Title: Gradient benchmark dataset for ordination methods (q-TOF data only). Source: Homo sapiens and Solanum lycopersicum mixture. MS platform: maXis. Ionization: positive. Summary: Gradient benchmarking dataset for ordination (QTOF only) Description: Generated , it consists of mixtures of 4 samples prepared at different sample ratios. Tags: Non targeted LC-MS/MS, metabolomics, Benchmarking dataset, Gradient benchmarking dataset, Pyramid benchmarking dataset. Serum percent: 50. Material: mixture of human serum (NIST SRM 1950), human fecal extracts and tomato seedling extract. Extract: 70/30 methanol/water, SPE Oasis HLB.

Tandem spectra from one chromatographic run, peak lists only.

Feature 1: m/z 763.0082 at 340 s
intense, above 30% of base peak	104.106,459.248
moderate, 10-30%	184.073,313.273,478.330,518.322
faint, below 10%	105.109,460.249,479.335,496.342,515.314,515.820,519.325,614.253

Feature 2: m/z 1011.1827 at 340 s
intense, above 30% of base peak	104.106,459.248,518.321
moderate, 10-30%	519.325
faint, below 10%	460.252,510.354

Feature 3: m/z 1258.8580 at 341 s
intense, above 30% of base peak	104.106,518.322
moderate, 10-30%	459.246,496.340,510.357,519.324,1010.654,1011.151,1011.650,1013.656,1014.662
faint, below 10%	105.111,762.979,763.482

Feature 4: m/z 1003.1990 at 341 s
intense, above 30% of base peak	104.106,184.073,496.339,518.321
moderate, 10-30%	459.247,460.251,497.342,519.327
faint, below 10%	105.106,313.274,478.332,496.275,510.360,991.668

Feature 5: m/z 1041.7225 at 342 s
intense, above 30% of base peak	104.107,184.074,496.340,518.320,546.357
moderate, 10-30%	459.249,497.342,547.364
faint, below 10%	460.252,478.331,498.346,519.324,528.350,568.339

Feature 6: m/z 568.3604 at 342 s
intense, above 30% of base peak	104.106,184.074,509.263,510.265
moderate, 10-30%	146.980,363.288
faint, below 10%	91.047,364.287,449.197,465.241,509.188,511.266

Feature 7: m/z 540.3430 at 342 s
intense, above 30% of base peak	104.106,184.071
moderate, 10-30%	216.972,240.102,246.956,313.278,345.202,478.320,481.211,499.219,528.361
faint, below 10%	86.092,190.960,334.961

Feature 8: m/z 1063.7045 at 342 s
intense, above 30% of base peak	104.106,459.250,509.262,518.324,568.341
moderate, 10-30%	184.073,496.337,519.328,569.343
faint, below 10%	105.109,460.259,510.278,546.338,568.259

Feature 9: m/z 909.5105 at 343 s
intense, above 30% of base peak	104.108,184.078,212.017,275.198,459.247,518.316,519.328,546.369,568.347,631.254,632.262,681.350,682.360,747.434

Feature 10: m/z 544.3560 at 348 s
intense, above 30% of base peak	184.074
moderate, 10-30%	104.106,146.982,339.288,485.265
faint, below 10%	125.000,185.076,340.294,528.344

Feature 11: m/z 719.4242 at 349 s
intense, above 30% of base peak	469.202,491.263
moderate, 10-30%	185.045,470.219,492.265
faint, below 10%	104.108,133.098,184.072,211.133,251.099,307.154,307.231,469.281,717.466

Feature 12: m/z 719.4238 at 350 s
intense, above 30% of base peak	469.204,491.264
moderate, 10-30%	211.136,251.129,285.101,307.226,492.265
faint, below 10%	193.125,233.191,243.086,285.175,469.277,470.213,557.341

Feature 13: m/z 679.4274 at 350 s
intense, above 30% of base peak	193.123,211.132,307.225,517.355
moderate, 10-30%	121.101,147.118,175.113,215.177,267.162,285.101,285.172,308.230,429.210,518.354

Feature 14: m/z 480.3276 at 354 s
intense, above 30% of base peak	339.290
moderate, 10-30%	308.296,340.293
faint, below 10%	173.023,265.253,309.298,339.229

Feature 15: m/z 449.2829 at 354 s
intense, above 30% of base peak	337.274
moderate, 10-30%	113.000,169.026,338.279
faint, below 10%	93.068,95.085,96.091,105.067,109.101,119.086,123.117,135.116,187.034,263.230

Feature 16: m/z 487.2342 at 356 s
intense, above 30% of base peak	204.978,337.206,473.195
moderate, 10-30%	150.944,168.957,186.967,242.997,245.009,319.194,413.184
faint, below 10%	338.210,354.924,414.171,469.208

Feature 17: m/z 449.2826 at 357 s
intense, above 30% of base peak	112.999,337.275
moderate, 10-30%	95.086,109.099,169.025,338.278
faint, below 10%	91.053,93.069,121.102,123.115,133.101,137.129,147.116,263.237

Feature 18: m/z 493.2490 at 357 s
intense, above 30% of base peak	184.073
moderate, 10-30%	104.104,156.965
faint, below 10%	171.018,212.993,215.027,313.278,399.794,461.225

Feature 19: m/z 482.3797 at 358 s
intense, above 30% of base peak	104.106,184.073
moderate, 10-30%	124.998
faint, below 10%	86.094,98.985,185.074

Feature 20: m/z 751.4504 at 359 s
intense, above 30% of base peak	283.153,491.261,492.266,501.232
moderate, 10-30%	104.103,167.027,243.085,281.172,493.274,502.233,503.238,545.328,571.356,749.422

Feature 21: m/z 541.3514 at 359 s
intense, above 30% of base peak	104.105,485.263
moderate, 10-30%	339.290,504.345
faint, below 10%	146.980,163.015,184.072,216.978,240.098,475.215,486.272,501.229,504.284,505.359

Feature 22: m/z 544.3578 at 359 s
intense, above 30% of base peak	104.106,485.264
moderate, 10-30%	146.981,184.074,339.290,486.269
faint, below 10%	86.096,216.979,340.293,441.236,487.274

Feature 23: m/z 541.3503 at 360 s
intense, above 30% of base peak	104.106,485.264
moderate, 10-30%	146.982,339.291,504.342
faint, below 10%	184.075,216.979,240.100,339.224,475.217,486.267,505.350

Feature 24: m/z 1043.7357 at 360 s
intense, above 30% of base peak	522.356
moderate, 10-30%	104.106,184.074,523.360
faint, below 10%	504.346,524.360

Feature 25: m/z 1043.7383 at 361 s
intense, above 30% of base peak	522.356
moderate, 10-30%	104.106,184.074,523.359
faint, below 10%	504.346,524.362

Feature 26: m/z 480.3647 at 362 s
intense, above 30% of base peak	104.106,124.999,184.073
moderate, 10-30%	181.027,240.101
faint, below 10%	86.095,185.079

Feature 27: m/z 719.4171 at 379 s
intense, above 30% of base peak	104.106,441.173,519.301
moderate, 10-30%	105.072,127.038,145.103,159.114,184.069,259.209,261.225,281.174,333.238,491.250,717.380

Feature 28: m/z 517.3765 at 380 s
intense, above 30% of base peak	515.319
moderate, 10-30%	184.077
faint, below 10%	93.070,105.067,121.101,145.104,159.116,165.090,185.044,227.131,239.122,339.205,477.172

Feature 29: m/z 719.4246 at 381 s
intense, above 30% of base peak	441.171,491.267,519.292,717.380
moderate, 10-30%	99.044,109.099,173.130,213.167,259.213,281.169,333.252,335.268,442.181,539.359

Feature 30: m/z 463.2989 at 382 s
intense, above 30% of base peak	337.274
moderate, 10-30%	98.983,127.016,338.277
faint, below 10%	95.084,109.101,119.086,121.100,133.101,135.116,155.010,183.041,201.052,263.235

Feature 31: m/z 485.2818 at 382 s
intense, above 30% of base peak	148.998,337.276
moderate, 10-30%	121.101,338.273
faint, below 10%	95.084,109.099,119.086,123.119,133.101,135.116,163.152,219.009,263.237,359.250

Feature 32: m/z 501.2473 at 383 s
intense, above 30% of base peak	200.983,218.995,257.010,337.208
moderate, 10-30%	164.965,182.972,190.964,228.980,319.192,355.214,445.209,455.180,473.199,474.202

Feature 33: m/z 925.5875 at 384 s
intense, above 30% of base peak	337.274
moderate, 10-30%	183.041,338.277
faint, below 10%	127.015,201.046,922.998

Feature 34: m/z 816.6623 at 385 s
intense, above 30% of base peak	255.212,401.287
moderate, 10-30%	81.069,114.088,159.118,161.132,173.139,239.235,335.249,416.353,622.030,673.512,798.631,799.620

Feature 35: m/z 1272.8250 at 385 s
intense, above 30% of base peak	239.235,401.295,416.356,417.363
moderate, 10-30%	166.132,255.208,398.342,402.292,507.245,816.642

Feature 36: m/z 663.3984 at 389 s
intense, above 30% of base peak	165.092,169.915,179.149,201.082,344.180,358.093,359.257,413.193,456.003,491.250,492.271,539.999,622.030,623.034

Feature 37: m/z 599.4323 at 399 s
intense, above 30% of base peak	165.091,221.154
moderate, 10-30%	203.142,222.157,247.167,287.203
faint, below 10%	133.100,147.080,161.132,163.112,183.117,211.151,327.229,391.265

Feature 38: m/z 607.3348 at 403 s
intense, above 30% of base peak	381.299,382.301
moderate, 10-30%	230.992,249.000
faint, below 10%	212.981,305.021,341.046,350.179,423.322,437.202

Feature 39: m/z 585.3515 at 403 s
intense, above 30% of base peak	341.305,342.309
moderate, 10-30%	109.102,267.269,285.281,558.020
faint, below 10%	123.115,127.041,137.131,179.180,191.001,249.255,268.274,475.990

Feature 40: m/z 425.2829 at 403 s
intense, above 30% of base peak	113.000,169.026,313.273
moderate, 10-30%	314.276
faint, below 10%	112.978,145.001,145.101,187.032,239.244,257.250,315.282,394.184

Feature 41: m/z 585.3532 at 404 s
intense, above 30% of base peak	267.271,341.305
moderate, 10-30%	95.085,109.102,285.281,342.308
faint, below 10%	123.116,151.145,191.001,249.256,250.261,268.272,303.291,558.014

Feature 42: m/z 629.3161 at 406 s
intense, above 30% of base peak	115.080,184.075,189.128,272.987

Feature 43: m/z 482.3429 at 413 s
intense, above 30% of base peak	341.306
moderate, 10-30%	310.311,342.311
faint, below 10%	155.014,311.312,343.311

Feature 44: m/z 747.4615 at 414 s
intense, above 30% of base peak	170.114,195.006,469.212,470.210,519.300,520.312,581.416,622.029,745.419

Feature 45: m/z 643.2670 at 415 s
intense, above 30% of base peak	555.224,583.219,584.222
moderate, 10-30%	495.159,556.219,557.212,585.217,615.231,616.243
faint, below 10%	335.264,468.185,586.211,602.010,640.404

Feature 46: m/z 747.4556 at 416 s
intense, above 30% of base peak	469.208,519.294,520.300
moderate, 10-30%	251.127,335.260
faint, below 10%	91.033,95.085,127.040,193.125,203.054,285.097,336.261,470.208,519.234

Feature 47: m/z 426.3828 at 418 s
intense, above 30% of base peak	324.326,325.327
moderate, 10-30%	112.999,169.025
faint, below 10%	97.055,109.101,151.149,247.088

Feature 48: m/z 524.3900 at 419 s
intense, above 30% of base peak	184.073
moderate, 10-30%	104.106
faint, below 10%	124.999,185.076,341.304,506.359

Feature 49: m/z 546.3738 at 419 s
intense, above 30% of base peak	104.107,487.278
moderate, 10-30%	146.981,341.304,488.282
faint, below 10%	342.307,489.285

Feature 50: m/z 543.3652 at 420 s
intense, above 30% of base peak	104.106,487.281
moderate, 10-30%	146.982,341.306,506.366
faint, below 10%	86.095,184.073,216.978,240.099,342.304,443.253,477.239,488.283,507.370

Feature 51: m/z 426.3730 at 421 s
intense, above 30% of base peak	85.027,144.101,324.325
moderate, 10-30%	95.085,97.101,104.107,107.087,137.132,149.133,163.148,169.025,325.330,367.289
faint, below 10%	317.186

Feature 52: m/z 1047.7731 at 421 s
intense, above 30% of base peak	184.073,524.371,525.376
moderate, 10-30%	104.106
faint, below 10%	506.365,526.376

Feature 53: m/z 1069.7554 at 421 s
intense, above 30% of base peak	104.106,546.353
moderate, 10-30%	487.280,524.369,547.361
faint, below 10%	184.076,488.279,525.374,546.299,548.364,622.021,887.501

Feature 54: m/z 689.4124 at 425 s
intense, above 30% of base peak	439.190,491.259,540.010,602.024,622.030
moderate, 10-30%	174.082,185.036,221.114,285.106,440.199,492.254,533.216,541.007,593.259

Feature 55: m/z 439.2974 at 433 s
intense, above 30% of base peak	98.984,155.011,183.042,313.275,317.178,335.188
moderate, 10-30%	127.015,314.279
faint, below 10%	174.991,201.051,239.243,336.191,337.193,437.196

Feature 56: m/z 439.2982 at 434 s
intense, above 30% of base peak	98.984,155.010,183.041,313.276
moderate, 10-30%	127.014,201.054,314.273,317.177,335.191
faint, below 10%	97.067,109.103,239.237,257.243,315.283

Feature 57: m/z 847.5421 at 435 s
intense, above 30% of base peak	235.136,267.154,319.254,351.213,483.249,513.956,519.282,547.400,569.295,622.036,626.442,845.480

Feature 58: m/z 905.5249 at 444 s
intense, above 30% of base peak	311.147,526.693,627.236,627.270,681.341,682.361

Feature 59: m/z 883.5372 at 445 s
intense, above 30% of base peak	207.140,281.179,335.261,541.391,542.392
moderate, 10-30%	261.224,336.260,543.393
faint, below 10%	121.101,129.069,147.118,171.115,208.135,282.180

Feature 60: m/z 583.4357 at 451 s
intense, above 30% of base peak	119.084,133.100,145.103,157.099,159.115,165.091,171.118,173.134,183.118,197.131,209.133,221.154,491.350,492.352

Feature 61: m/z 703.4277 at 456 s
intense, above 30% of base peak	184.075,453.209,491.260
moderate, 10-30%	97.061,183.044,185.077,235.130,249.140,276.126,360.700,473.187,492.265,508.620,575.013

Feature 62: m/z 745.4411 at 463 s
intense, above 30% of base peak	107.086,519.288
moderate, 10-30%	91.052,186.988,335.261,467.187,520.307,529.398

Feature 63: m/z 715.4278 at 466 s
intense, above 30% of base peak	465.210,491.264
moderate, 10-30%	492.264
faint, below 10%	93.072,104.109,127.037,184.071,247.138,299.116,307.225,466.219,467.222,493.268,553.350

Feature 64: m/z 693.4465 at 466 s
intense, above 30% of base peak	207.138,281.177,307.227,513.357
moderate, 10-30%	121.099,147.117,161.133,171.118,189.128,215.181,233.189,308.229,514.361,691.406

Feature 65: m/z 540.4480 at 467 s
intense, above 30% of base peak	283.261,340.319
moderate, 10-30%	123.119,341.328
faint, below 10%	102.087,184.072,185.084,256.263,283.215,284.280,300.281,311.297,366.340,495.023

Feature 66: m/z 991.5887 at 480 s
intense, above 30% of base peak	197.084,531.973,681.356

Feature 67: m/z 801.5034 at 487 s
intense, above 30% of base peak	335.165,411.203,413.202,491.260
moderate, 10-30%	182.947,184.954,307.226,313.093,337.180,339.298,409.192,492.263,551.284,799.448

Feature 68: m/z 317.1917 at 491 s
intense, above 30% of base peak	91.054,146.991,165.015,179.021,224.044,236.882,245.104,274.004,277.119,287.132

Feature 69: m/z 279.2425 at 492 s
intense, above 30% of base peak	95.085,109.101
moderate, 10-30%	81.067,93.070,107.085,123.117,131.084,149.131,163.148,187.149
faint, below 10%	91.055,121.100,133.100,145.104

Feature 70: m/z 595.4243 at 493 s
intense, above 30% of base peak	317.179,335.189
moderate, 10-30%	318.182,336.194
faint, below 10%	358.203

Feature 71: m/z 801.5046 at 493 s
intense, above 30% of base peak	491.263
moderate, 10-30%	307.227,333.204,492.264,519.275,520.260,521.259,551.285,552.291
faint, below 10%	121.100,185.041,283.021,523.250,799.466

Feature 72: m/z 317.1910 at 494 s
intense, above 30% of base peak	95.084,105.069,110.978,146.993,165.006,179.023,189.053,217.077,231.088,245.100,279.133,297.137
moderate, 10-30%	161.015,246.108

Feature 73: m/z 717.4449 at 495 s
intense, above 30% of base peak	317.178,335.188,519.295,520.298
moderate, 10-30%	121.105,184.075,221.109,255.160,336.189,439.194,495.277,581.267
faint, below 10%	435.172,440.209

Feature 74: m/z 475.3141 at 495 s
intense, above 30% of base peak	251.047,307.110,363.174
moderate, 10-30%	252.049,308.112
faint, below 10%	364.174

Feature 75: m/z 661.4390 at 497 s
intense, above 30% of base peak	462.257,476.271,589.360
moderate, 10-30%	93.065,281.083,338.103,343.226,477.277,534.322,548.341,590.364

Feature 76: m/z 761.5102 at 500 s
intense, above 30% of base peak	184.074,307.227
moderate, 10-30%	121.100,133.102,149.131,199.150,215.178,269.173,308.230,413.221,501.362,502.370,581.409
faint, below 10%	95.078

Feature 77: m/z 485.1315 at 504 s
intense, above 30% of base peak	225.038,227.026,313.287

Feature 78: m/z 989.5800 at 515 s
intense, above 30% of base peak	313.266,572.919,633.690,655.338,681.360

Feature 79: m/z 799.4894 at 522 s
intense, above 30% of base peak	311.183,491.261,519.302,523.256,797.457
moderate, 10-30%	243.080,293.180,305.170,329.206,549.230

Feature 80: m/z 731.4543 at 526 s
intense, above 30% of base peak	184.073,519.288
moderate, 10-30%	195.135,453.226
faint, below 10%	127.046,128.968,170.112,185.074,263.119,315.117,671.296

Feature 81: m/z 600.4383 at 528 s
intense, above 30% of base peak	145.101,157.100,159.116,165.091,171.117,183.117,197.132,203.143,221.154,233.154,303.196,352.240
moderate, 10-30%	119.084,185.133

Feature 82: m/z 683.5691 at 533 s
intense, above 30% of base peak	353.266
moderate, 10-30%	313.272,354.269,508.506
faint, below 10%	129.070,171.119,183.119,189.138,282.183,337.205,353.221,509.510,519.418,599.438

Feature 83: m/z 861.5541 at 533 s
intense, above 30% of base peak	207.138,281.174,313.274,519.403,520.409
moderate, 10-30%	147.116,171.116,314.281
faint, below 10%	189.124,208.144,239.234,282.176,283.183,521.415

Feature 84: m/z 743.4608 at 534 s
intense, above 30% of base peak	465.209,519.290
moderate, 10-30%	247.126,335.261,466.213,520.298
faint, below 10%	121.103,123.117,127.039,207.138,261.217,467.206,521.281,521.313

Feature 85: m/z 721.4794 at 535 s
intense, above 30% of base peak	207.138,281.174,335.258,541.388
moderate, 10-30%	93.071,147.116,161.130,171.115,189.126,261.224,282.179,336.260,542.388
faint, below 10%	149.131

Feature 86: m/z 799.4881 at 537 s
intense, above 30% of base peak	491.260,549.262
moderate, 10-30%	331.182,492.268
faint, below 10%	145.100,147.086,176.980,261.929,307.234,317.186,332.186,493.275,550.277,743.429

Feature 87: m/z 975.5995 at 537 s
intense, above 30% of base peak	507.537,681.346,697.342

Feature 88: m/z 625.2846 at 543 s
intense, above 30% of base peak	622.029,623.033
moderate, 10-30%	540.007
faint, below 10%	393.971,475.996,477.991,541.010,558.017

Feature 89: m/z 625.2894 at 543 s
intense, above 30% of base peak	622.029,623.032
moderate, 10-30%	540.007
faint, below 10%	393.971,455.988,475.995,477.990,541.008,558.015

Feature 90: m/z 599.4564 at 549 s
intense, above 30% of base peak	337.205
moderate, 10-30%	221.153,319.197,338.210
faint, below 10%	133.102,145.100,157.099,165.093,171.116,185.132,203.145,303.192,352.236,355.216

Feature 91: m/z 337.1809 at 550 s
intense, above 30% of base peak	131.001,140.984,174.990,189.005,191.003,203.020
moderate, 10-30%	153.022,154.999,157.014,158.993,161.010,167.001,170.998,185.012
